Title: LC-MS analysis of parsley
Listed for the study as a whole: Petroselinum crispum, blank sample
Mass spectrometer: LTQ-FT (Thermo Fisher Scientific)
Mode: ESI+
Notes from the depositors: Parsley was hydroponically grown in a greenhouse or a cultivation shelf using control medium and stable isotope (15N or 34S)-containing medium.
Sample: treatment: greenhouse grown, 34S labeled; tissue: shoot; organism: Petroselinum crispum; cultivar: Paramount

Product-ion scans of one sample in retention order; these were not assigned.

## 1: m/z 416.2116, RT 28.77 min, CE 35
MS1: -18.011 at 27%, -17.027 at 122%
strong (>30%): 208.9953
medium (5-30%): 163.1010 190.9688 334.9207 398.0922

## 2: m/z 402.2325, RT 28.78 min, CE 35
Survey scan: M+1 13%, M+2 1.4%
strong (>30%): 195.0460

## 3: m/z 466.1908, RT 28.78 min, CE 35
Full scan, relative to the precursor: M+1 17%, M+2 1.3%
strong (>30%): 349.1660 391.9859 449.1405
medium (5-30%): 160.8156 251.0727 265.1322 305.0651 320.2640 334.0702 338.2733 364.1523 413.8109 420.2608 431.0902 458.2570
weak (<5%): 395.9231 419.2914 450.2816

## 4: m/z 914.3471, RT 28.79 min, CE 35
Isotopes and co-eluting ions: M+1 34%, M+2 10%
strong (>30%): 609.1853 752.4984 785.0977
medium (5-30%): 465.1763 466.0264 592.1981 751.1705 896.2642

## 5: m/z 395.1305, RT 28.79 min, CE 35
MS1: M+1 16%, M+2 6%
strong (>30%): 267.1021
medium (5-30%): 250.0656 321.1194
weak (<5%): 164.0883 249.1839

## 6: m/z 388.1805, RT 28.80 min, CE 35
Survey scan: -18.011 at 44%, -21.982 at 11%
strong (>30%): 195.1487 209.0479
medium (5-30%): 226.1488 370.2792
weak (<5%): 208.1593

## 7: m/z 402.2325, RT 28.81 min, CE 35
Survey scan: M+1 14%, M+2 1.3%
strong (>30%): 195.0871

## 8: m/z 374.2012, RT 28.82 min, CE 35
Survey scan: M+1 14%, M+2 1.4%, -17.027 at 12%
strong (>30%): 195.0486 356.7390

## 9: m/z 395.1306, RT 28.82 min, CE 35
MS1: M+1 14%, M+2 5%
strong (>30%): 248.1440 265.0420
medium (5-30%): 161.9986 244.0508 244.9985 265.9957 377.1145
weak (<5%): 277.0435 329.2809 336.2220

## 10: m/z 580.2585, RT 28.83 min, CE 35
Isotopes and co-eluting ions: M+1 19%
strong (>30%): 166.0792 298.0315 448.0174
medium (5-30%): 231.2275 251.0779 252.7755 310.0139 397.4773 415.3259 434.0998 462.0380 479.7638 513.4539 519.9558 547.6887 562.0693 562.6736 569.3101

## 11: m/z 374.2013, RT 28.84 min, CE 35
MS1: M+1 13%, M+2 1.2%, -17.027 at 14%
strong (>30%): 195.0938
medium (5-30%): 356.8280
weak (<5%): 356.0655

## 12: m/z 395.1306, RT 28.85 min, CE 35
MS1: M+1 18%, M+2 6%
strong (>30%): 248.1102 265.0810
medium (5-30%): 231.1342 232.0876 233.1092 266.1862 277.0975 299.0574 335.0944 337.1705 376.6645 377.2801
weak (<5%): 161.8938 244.1307

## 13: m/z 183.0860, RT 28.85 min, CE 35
strong (>30%): 147.0087 164.9444
medium (5-30%): 128.9222 141.9159

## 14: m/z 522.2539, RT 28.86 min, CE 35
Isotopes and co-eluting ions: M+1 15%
strong (>30%): 195.0587
medium (5-30%): 166.1058 360.2540
weak (<5%): 404.0790

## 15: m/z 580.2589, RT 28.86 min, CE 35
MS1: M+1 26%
strong (>30%): 165.9768 298.0494
medium (5-30%): 239.1973 252.7610 282.1041 282.8655 415.4202 418.0336 448.0028 460.1841 531.5276 538.9114 561.8472
weak (<5%): 400.3089 458.0864

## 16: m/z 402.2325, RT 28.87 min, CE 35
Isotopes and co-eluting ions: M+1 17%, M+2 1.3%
strong (>30%): 195.0219 196.1173

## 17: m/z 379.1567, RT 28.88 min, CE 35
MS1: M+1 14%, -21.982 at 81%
strong (>30%): 217.0703

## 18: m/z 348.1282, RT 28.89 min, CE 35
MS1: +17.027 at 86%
strong (>30%): 168.0441 185.9944 312.1347 330.0767
medium (5-30%): 210.1090 228.0456 294.1023
weak (<5%): 331.0484

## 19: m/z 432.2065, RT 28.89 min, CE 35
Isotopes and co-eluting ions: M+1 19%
strong (>30%): 271.0131 401.0727 415.0107
medium (5-30%): 168.9295 185.0455 207.0758 270.0372 286.1986 291.9540 315.2330 343.9301 354.0842 361.1756 373.1837 397.2796 402.0820 405.8220 415.9054

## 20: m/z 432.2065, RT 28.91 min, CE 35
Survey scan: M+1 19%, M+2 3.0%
strong (>30%): 252.7243 282.7942 414.4756
medium (5-30%): 270.1947 282.0425 294.9523 413.6824
weak (<5%): 281.1053

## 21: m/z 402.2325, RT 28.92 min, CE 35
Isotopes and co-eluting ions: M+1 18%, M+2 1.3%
strong (>30%): 195.0185 196.0628

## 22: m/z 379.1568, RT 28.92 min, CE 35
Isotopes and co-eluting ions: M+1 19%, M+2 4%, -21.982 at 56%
strong (>30%): 217.0533

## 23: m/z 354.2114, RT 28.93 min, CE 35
strong (>30%): 156.9662 257.9842 308.2115 313.2954 318.7946 336.0692
medium (5-30%): 138.0569 175.0436 207.1911 220.9420 236.2084 267.1559 276.0763 280.1862 294.0114 325.9164 337.0491 345.0479

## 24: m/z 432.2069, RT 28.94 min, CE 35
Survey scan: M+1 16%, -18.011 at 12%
strong (>30%): 252.9147 282.2292 282.8385
medium (5-30%): 252.2986 270.1319 281.0869 303.1141 414.1653 414.9669

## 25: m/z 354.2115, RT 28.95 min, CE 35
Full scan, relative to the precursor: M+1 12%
strong (>30%): 157.1677 258.0586 318.7920 336.2100
medium (5-30%): 136.9767 139.1608 191.0338 212.2207 214.0116 231.9526 235.9055 246.0067 266.0070 268.0764 295.2838 313.2408 331.1421 346.3012

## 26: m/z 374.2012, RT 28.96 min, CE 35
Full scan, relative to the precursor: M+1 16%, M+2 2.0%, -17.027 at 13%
strong (>30%): 195.0730 196.1308 357.1792 358.0261
medium (5-30%): 213.1379 228.1515 257.2447 262.1737 285.2093 315.1402
weak (<5%): 176.9266 255.0901 330.0945

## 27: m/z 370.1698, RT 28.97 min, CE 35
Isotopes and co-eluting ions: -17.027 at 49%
strong (>30%): 190.2051 323.9653 334.9995 352.1628
medium (5-30%): 129.1037 130.8981 144.9523 146.9111 162.8435 194.0107 241.2228 249.0959 274.0114 310.0109 324.9706 326.7253 328.0072 353.2830

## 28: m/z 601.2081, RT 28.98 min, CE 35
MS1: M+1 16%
strong (>30%): 439.3218 583.2385
medium (5-30%): 299.2480 375.3873 393.0338 396.9218 425.0389 438.7004 455.4910 461.1057 469.2302 472.2129 482.3986 486.5109 565.2589 572.1168 584.3960 591.8919

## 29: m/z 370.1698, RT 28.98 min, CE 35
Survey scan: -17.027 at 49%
strong (>30%): 128.9744 146.8640 160.1529 162.9826 190.0877 208.0263 317.1898 334.9868 352.0915 352.7894
medium (5-30%): 152.1798 190.8854 248.8810 270.9852 295.2564 316.0967 338.0977 361.2998

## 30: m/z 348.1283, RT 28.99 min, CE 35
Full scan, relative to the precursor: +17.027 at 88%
strong (>30%): 168.0215 186.0983 329.9592
medium (5-30%): 209.9927 227.7849 252.0749 312.0280 328.8577
weak (<5%): 140.1346 294.0534
